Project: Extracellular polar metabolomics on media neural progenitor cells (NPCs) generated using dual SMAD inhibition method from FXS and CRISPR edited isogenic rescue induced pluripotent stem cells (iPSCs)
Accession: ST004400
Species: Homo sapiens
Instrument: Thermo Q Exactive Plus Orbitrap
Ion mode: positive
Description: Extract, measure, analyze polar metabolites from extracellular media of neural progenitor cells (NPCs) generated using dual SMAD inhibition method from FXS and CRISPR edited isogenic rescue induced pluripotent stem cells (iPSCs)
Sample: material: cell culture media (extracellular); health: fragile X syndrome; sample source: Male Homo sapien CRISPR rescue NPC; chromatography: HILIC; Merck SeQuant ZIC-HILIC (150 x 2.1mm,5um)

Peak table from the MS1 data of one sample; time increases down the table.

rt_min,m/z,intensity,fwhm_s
11.01,119.085,1.1e5,64
11.01,251.096,1.1e5,26
11.01,161.096,7.4e4,216
11.01,207.076,5.2e4,10
11.01,87.044,4.8e4,24
11.03,164.128,2.7e5,21
11.03,137.071,2.0e5,54
11.03,230.149,1.4e5,77
11.03,164.920,1.3e5,11
11.03,118.082,1.0e5,62
11.03,203.081,7.9e4,40
11.03,287.123,7.0e4,50
11.03,103.087,5.4e4,41
11.03,238.107,4.8e4,26
11.03,220.118,4.4e4,10
11.06,100.040,6.6e4,20
11.06,137.107,6.4e4,20
11.06,109.029,6.1e4,24
11.06,365.206,6.1e4,16
11.06,114.128,6.1e4,30
11.06,176.139,5.9e4,7
11.06,182.023,5.0e4,11
11.06,240.142,4.6e4,11
11.08,163.133,7.3e4,62
11.08,101.116,5.8e4,19
11.08,172.112,5.7e4,19
11.08,169.133,5.4e4,29
11.08,85.029,4.9e4,11
11.10,118.089,2.1e5,6
11.10,219.134,5.1e4,10
11.13,188.176,9.4e4,36
11.13,417.376,5.7e4,10
11.13,180.138,5.6e4,24
11.15,381.079,7.3e4,16
11.18,186.196,9.3e4,106
11.18,88.079,7.7e4,17
11.18,181.031,6.8e4,70
11.18,220.096,6.4e4,26
11.18,250.176,5.9e4,47
11.18,148.087,5.5e4,14
11.18,267.963,4.8e4,16
11.20,101.060,7.1e4,26
11.20,184.108,6.8e4,99
11.20,96.064,5.8e4,37
11.20,97.048,5.7e4,30
11.20,182.165,5.6e4,43
11.20,142.122,5.2e4,34
11.22,254.102,6.8e4,68
11.22,96.958,4.9e4,11
11.25,89.073,7.0e4,114
11.25,219.113,6.6e4,21
11.27,119.086,9.8e4,20
11.27,150.091,6.5e4,58
11.27,253.118,5.3e4,9
11.29,189.160,2.3e5,32
11.29,215.139,8.5e4,98
11.29,148.116,7.6e4,36
11.29,147.092,6.6e4,26
11.29,146.137,6.5e4,56
11.29,282.119,6.4e4,75
11.29,128.107,6.3e4,21
11.29,192.102,5.9e4,52
11.29,71.069,5.8e4,10
11.29,217.097,5.8e4,53
11.29,156.138,5.6e4,27
11.29,248.196,5.5e4,21
11.29,190.086,5.2e4,45
11.29,225.144,5.1e4,13
11.29,219.134,5.1e4,13
11.29,143.048,5.0e4,14
11.29,185.165,4.4e4,13
11.32,119.040,5.7e4,11
11.34,126.066,5.7e4,47
11.34,157.061,4.5e4,10
11.37,114.078,6.2e4,59
11.37,313.175,4.8e4,10
11.39,126.103,3.6e5,19
11.39,91.055,1.1e5,30
11.39,231.181,7.9e4,23
11.39,237.123,6.0e4,33
11.39,236.102,5.1e4,14
11.39,268.243,3.9e4,9
11.41,136.056,1.1e5,49
11.41,148.108,5.8e4,27
11.44,222.116,6.7e4,43
11.44,220.096,5.2e4,17
11.46,81.034,5.8e4,19
11.46,180.044,5.6e4,42
11.46,222.123,5.5e4,11
11.46,117.074,5.1e4,16
11.46,220.108,4.7e4,11
11.46,128.107,4.3e4,10
11.49,175.108,5.7e4,6
11.49,278.903,5.0e4,7
11.49,208.108,4.5e4,11
11.51,157.108,8.6e4,23
11.51,259.128,7.8e4,70
11.51,179.154,5.0e4,14
11.51,192.138,4.7e4,13
11.53,250.051,4.5e5,30
